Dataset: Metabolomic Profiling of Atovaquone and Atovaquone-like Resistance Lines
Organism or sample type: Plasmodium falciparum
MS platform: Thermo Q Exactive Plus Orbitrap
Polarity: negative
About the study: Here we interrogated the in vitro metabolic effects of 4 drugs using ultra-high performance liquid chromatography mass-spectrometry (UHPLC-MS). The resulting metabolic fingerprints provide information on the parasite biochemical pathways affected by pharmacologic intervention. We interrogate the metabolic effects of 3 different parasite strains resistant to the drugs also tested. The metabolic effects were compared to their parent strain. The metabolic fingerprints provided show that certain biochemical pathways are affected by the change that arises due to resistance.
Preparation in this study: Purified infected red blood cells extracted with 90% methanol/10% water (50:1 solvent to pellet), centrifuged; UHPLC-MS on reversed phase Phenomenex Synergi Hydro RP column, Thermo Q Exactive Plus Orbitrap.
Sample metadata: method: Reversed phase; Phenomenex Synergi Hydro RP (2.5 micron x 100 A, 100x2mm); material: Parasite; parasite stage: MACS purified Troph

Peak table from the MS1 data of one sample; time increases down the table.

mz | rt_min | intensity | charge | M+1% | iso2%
258.042 | 12.12 | 9.9e4 | - | - | -
114.092 | 12.13 | 4.7e5 | - | - | -
304.079 | 12.13 | 1.8e5 | - | - | -
360.142 | 12.16 | 3.1e5 | 1 | 17 | -
360.072 | 12.16 | 1.1e5 | - | - | -
157.051 | 12.17 | 2.3e5 | - | - | -
228.160 | 12.17 | 1.1e5 | - | - | -
259.005 | 12.17 | 9.7e4 | - | - | -
262.076 | 12.17 | 9.4e4 | - | - | -
243.062 | 12.19 | 1.6e5 | - | - | -
173.130 | 12.19 | 9.9e4 | - | - | -
204.124 | 12.21 | 2.5e5 | - | - | -
283.055 | 12.21 | 1.8e5 | - | - | -
305.023 | 12.21 | 1.4e5 | - | - | -
213.075 | 12.21 | 1.3e5 | - | - | -
177.023 | 12.21 | 1.2e5 | - | - | -
209.004 | 12.21 | 9.1e4 | - | - | -
185.043 | 12.22 | 7.2e5 | 1 | 7 | -
150.056 | 12.22 | 1.9e5 | - | - | -
173.046 | 12.22 | 1.7e5 | - | - | -
201.169 | 12.22 | 1.2e5 | - | - | -
498.257 | 12.22 | 1.1e5 | 1 | 24 | -
282.169 | 12.22 | 1.1e5 | - | - | -
223.145 | 12.22 | 9.1e4 | - | - | -
417.199 | 12.24 | 4.2e5 | 1 | 16 | -
444.210 | 12.24 | 2.1e5 | 1 | 20 | -
161.082 | 12.25 | 1.9e5 | - | - | -
272.223 | 12.25 | 1.5e5 | - | - | -
303.229 | 12.25 | 1.2e5 | - | - | -
173.101 | 12.25 | 1.0e5 | - | - | -
191.093 | 12.26 | 6.4e5 | 1 | 8 | -
264.049 | 12.26 | 4.6e5 | 1 | 11 | -
123.033 | 12.26 | 1.6e5 | - | - | -
269.039 | 12.27 | 5.6e5 | 1 | 10 | -
229.047 | 12.27 | 5.5e5 | 1 | 9 | -
233.047 | 12.27 | 2.1e5 | - | - | -
358.126 | 12.27 | 1.9e5 | - | - | -
243.208 | 12.27 | 9.5e4 | - | - | -
203.018 | 12.28 | 1.0e5 | - | - | -
159.011 | 12.29 | 4.1e5 | - | - | -
158.014 | 12.29 | 1.2e5 | - | - | -
132.997 | 12.29 | 2.0e5 | - | - | -
161.006 | 12.31 | 3.6e5 | - | - | -
181.013 | 12.31 | 3.3e5 | - | - | -
243.049 | 12.31 | 2.7e5 | - | - | -
133.031 | 12.31 | 2.1e5 | - | - | -
201.002 | 12.31 | 1.6e5 | - | - | -
190.973 | 12.31 | 1.1e5 | - | - | -
274.025 | 12.32 | 4.9e5 | - | - | -
216.021 | 12.32 | 1.5e5 | 1 | 21 | -
232.939 | 12.32 | 1.2e5 | - | - | -
259.043 | 12.33 | 1.8e5 | - | - | -
132.796 | 12.33 | 9.2e4 | - | - | -
304.983 | 12.33 | 9.2e4 | - | - | -
267.036 | 12.34 | 4.5e5 | 1 | 10 | -
598.212 | 12.34 | 1.4e5 | 1 | 31 | -
311.000 | 12.35 | 1.4e5 | 1 | 14 | -
154.996 | 12.37 | 2.0e5 | - | - | -
230.982 | 12.38 | 5.2e5 | - | - | -
236.999 | 12.38 | 5.2e5 | 1 | 10 | -
245.947 | 12.38 | 2.5e5 | - | - | -
312.986 | 12.38 | 1.2e5 | - | - | -
298.602 | 12.38 | 1.2e5 | 2 | 24 | -
132.987 | 12.38 | 1.1e5 | - | - | -
152.072 | 12.38 | 1.1e5 | - | - | -
129.020 | 12.41 | 1.6e5 | - | - | -
500.250 | 12.41 | 1.0e5 | - | - | -
151.061 | 12.42 | 1.9e5 | - | - | -
440.252 | 12.43 | 1.9e5 | 1 | 21 | -
171.066 | 12.44 | 2.5e5 | 1 | 10 | -
167.033 | 12.44 | 1.3e5 | - | - | -
245.114 | 12.45 | 4.6e5 | - | - | -
227.104 | 12.47 | 1.7e5 | 1 | 13 | -
127.001 | 12.48 | 5.7e5 | - | - | -
282.208 | 12.49 | 1.4e5 | - | - | -
157.123 | 12.52 | 1.9e5 | - | - | -
171.028 | 12.52 | 1.5e5 | - | - | -
173.129 | 12.52 | 1.1e5 | - | - | -
185.043 | 12.54 | 5.1e5 | - | - | -
302.100 | 12.54 | 5.0e5 | 1 | 11 | -
197.080 | 12.54 | 4.1e5 | - | - | -
210.150 | 12.54 | 3.0e5 | - | - | -
276.199 | 12.54 | 2.9e5 | - | - | -
202.988 | 12.54 | 2.7e5 | - | - | -
246.135 | 12.54 | 2.0e5 | - | - | -
186.114 | 12.54 | 2.0e5 | 1 | 13 | -
155.033 | 12.54 | 1.9e5 | - | - | -
217.108 | 12.54 | 1.6e5 | - | - | -
229.192 | 12.54 | 1.4e5 | - | - | -
191.073 | 12.54 | 1.0e5 | - | - | -
219.087 | 12.54 | 9.3e4 | - | - | -
299.006 | 12.55 | 4.5e5 | - | - | -
373.307 | 12.55 | 3.2e5 | 1 | 22 | -
211.011 | 12.55 | 2.4e5 | - | - | -
261.055 | 12.55 | 2.4e5 | 1 | 12 | -
357.276 | 12.55 | 1.9e5 | 1 | 26 | -
345.276 | 12.55 | 1.6e5 | - | - | -
174.113 | 12.55 | 1.5e5 | - | - | -
305.023 | 12.55 | 1.4e5 | - | - | -
209.005 | 12.55 | 9.2e4 | - | - | -
